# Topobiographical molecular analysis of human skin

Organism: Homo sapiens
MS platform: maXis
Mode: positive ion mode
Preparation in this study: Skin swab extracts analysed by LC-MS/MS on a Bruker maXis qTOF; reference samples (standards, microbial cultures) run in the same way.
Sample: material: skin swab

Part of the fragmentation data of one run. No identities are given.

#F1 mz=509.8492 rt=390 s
# >50%
507.368, 509.842
# 10-50%
133.084, 429.317, 498.854, 499.351, 499.855, 501.339, 501.838, 507.865
# <10%
177.110, 243.150, 265.168, 430.318

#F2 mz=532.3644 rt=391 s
# >50%
451.362, 529.383, 529.881, 532.365
# 10-50%
133.086, 257.249, 333.184, 436.763, 520.867, 521.371, 523.346, 523.839, 527.873, 530.378

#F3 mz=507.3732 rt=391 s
# >50%
498.854, 499.356
# 10-50%
125.095, 177.112, 232.125, 295.689, 298.170, 429.316, 487.353, 499.856, 500.357, 501.333, 501.836, 505.859

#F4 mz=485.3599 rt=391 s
# >50%
476.841, 485.353
# 10-50%
133.084, 477.344, 477.846, 479.318, 479.823, 482.405
# <10%
177.112, 392.744, 393.247, 468.321, 478.344, 482.356

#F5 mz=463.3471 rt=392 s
# >50%
454.828, 455.329, 463.343
# 10-50%
362.226, 370.733, 455.830, 457.306, 457.803
# <10%
102.066, 221.134, 265.164, 377.215, 446.314, 456.331

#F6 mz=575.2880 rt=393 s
# >50%
575.283
# 10-50%
105.033, 283.256, 455.329
# <10%
133.083, 142.934, 149.058, 151.035, 163.070, 189.095, 239.085, 316.125, 456.343, 495.327

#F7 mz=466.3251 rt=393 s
# >50%
457.305, 457.811
# 10-50%
102.068, 177.112, 373.207, 454.829, 455.329, 455.834, 458.308, 463.340, 463.848, 464.314, 464.353, 466.320

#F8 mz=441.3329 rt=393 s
# >50%
432.814, 435.291
# 10-50%
177.110, 340.209, 424.304, 433.317, 433.814, 435.794, 439.822
# <10%
133.084, 135.045, 188.101, 422.356, 424.799

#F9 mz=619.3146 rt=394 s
# >50%
619.309
# 10-50%
499.358
# <10%
142.939, 237.069, 239.082, 265.099, 283.119, 283.261, 363.250, 500.364, 501.367, 515.355, 539.349, 616.489

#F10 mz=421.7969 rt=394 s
# >50%
413.281, 413.781
# 10-50%
133.085, 221.140, 243.150, 318.195, 329.184, 402.288, 410.802, 411.306, 419.276, 419.312
# <10%
316.723, 414.784

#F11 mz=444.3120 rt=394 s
# >50%
435.295
# 10-50%
133.083, 177.113, 301.282, 351.200, 360.260, 432.814, 433.316, 433.814, 434.308, 435.791, 441.319, 442.327, 444.317

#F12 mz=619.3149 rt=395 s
# >50%
619.310
# 10-50%
499.363
# <10%
133.086, 177.111, 195.058, 221.140, 239.085, 283.264, 363.251, 500.365, 539.416, 540.423, 599.460, 616.496

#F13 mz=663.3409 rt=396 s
# >50%
663.334
# 10-50%
543.384
# <10%
133.085, 142.937, 239.083, 283.260, 284.262, 287.143, 309.128, 408.276, 544.391, 562.398, 584.435, 660.514

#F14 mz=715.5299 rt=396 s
# >50%
215.163, 715.532
# 10-50%
133.086, 157.120, 158.124, 177.108, 219.118, 257.247, 273.208, 283.260, 301.272, 309.186, 697.506, 698.501

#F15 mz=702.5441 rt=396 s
# >50%
605.421, 702.536
# 10-50%
221.137, 283.262, 606.427, 685.515
# <10%
102.063, 133.088, 177.113, 305.164, 503.302, 567.318, 587.416, 607.439

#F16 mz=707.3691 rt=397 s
# >50%
707.363
# 10-50%
587.412, 588.419
# <10%
133.084, 142.938, 239.085, 283.261, 365.140, 407.268, 606.419, 607.430, 628.482, 703.535, 704.537

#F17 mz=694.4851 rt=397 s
# >50%
694.480
# 10-50%
117.089, 133.087, 157.121, 177.104, 239.238, 283.170, 283.267, 371.222, 600.472, 601.470, 691.550
# <10%
685.414, 690.752

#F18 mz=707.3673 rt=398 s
# >50%
707.361
# 10-50%
133.086, 199.123, 221.139, 283.262, 365.132, 366.137, 587.410, 588.422, 627.469, 628.465, 687.516, 704.545, 705.547

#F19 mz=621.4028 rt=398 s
# >50%
619.438
# 10-50%
283.260, 621.394
# <10%
101.059, 177.108, 196.139, 199.095, 210.124, 221.134, 437.232, 447.296, 481.252, 485.353, 577.363

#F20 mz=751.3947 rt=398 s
# >50%
751.385
# 10-50%
133.083, 221.134, 283.261, 631.435, 632.435, 649.446, 650.448, 651.457, 671.495, 747.568, 748.571
# <10%
137.058, 730.956

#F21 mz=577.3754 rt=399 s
# >50%
575.410
# 10-50%
126.046, 133.083, 133.102, 243.167, 283.262, 298.745, 415.247, 551.307
# <10%
144.077, 225.150, 347.196, 456.762, 574.393

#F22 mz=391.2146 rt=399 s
# >50%
311.254
# 10-50%
195.122, 312.257, 377.328, 389.118
# <10%
107.080, 142.077, 167.053, 175.144, 211.021, 263.133, 301.165, 343.107, 389.197

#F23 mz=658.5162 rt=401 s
# >50%
658.506
# 10-50%
133.084, 283.261, 341.265, 641.480, 642.493
# <10%
97.097, 178.113, 265.167, 284.263, 342.266, 459.277, 461.312, 656.387

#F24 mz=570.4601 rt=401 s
# >50%
553.429, 570.455
# 10-50%
133.083, 177.110, 283.176, 283.261, 297.239, 371.229, 554.432, 555.425
# <10%
221.137, 239.147, 265.164, 298.239

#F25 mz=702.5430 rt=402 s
# >50%
702.536
# 10-50%
283.262, 685.507
# <10%
133.084, 134.090, 177.109, 221.137, 284.266, 353.217, 503.305, 669.037, 686.508, 694.955, 697.439

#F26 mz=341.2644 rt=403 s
# >50%
341.266
# 10-50%
105.034, 163.075
# <10%
95.084, 164.077, 240.271, 243.177, 288.164, 301.142, 309.102, 339.094, 339.300, 339.335

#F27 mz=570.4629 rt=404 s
# >50%
553.430, 570.457
# 10-50%
133.085, 177.113, 255.232, 265.165, 283.263, 327.195, 371.227, 372.228, 554.427, 567.989
# <10%
222.139, 315.289

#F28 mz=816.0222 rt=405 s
# >50%
283.262, 814.040, 816.010
# 10-50%
133.085, 177.112, 284.264, 813.536
# <10%
287.151, 481.262, 525.284, 701.732, 805.024, 805.526, 812.502

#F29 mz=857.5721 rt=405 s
# >50%
283.262, 857.563
# 10-50%
133.085, 177.110, 284.265, 525.282
# <10%
121.065, 137.057, 287.149, 331.174, 393.200, 818.518, 849.059, 855.546

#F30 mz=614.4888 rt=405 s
# >50%
614.482
# 10-50%
133.084, 415.252, 597.456
# <10%
161.115, 177.111, 221.136, 265.162, 283.261, 284.261, 315.285, 598.461, 599.464, 612.359
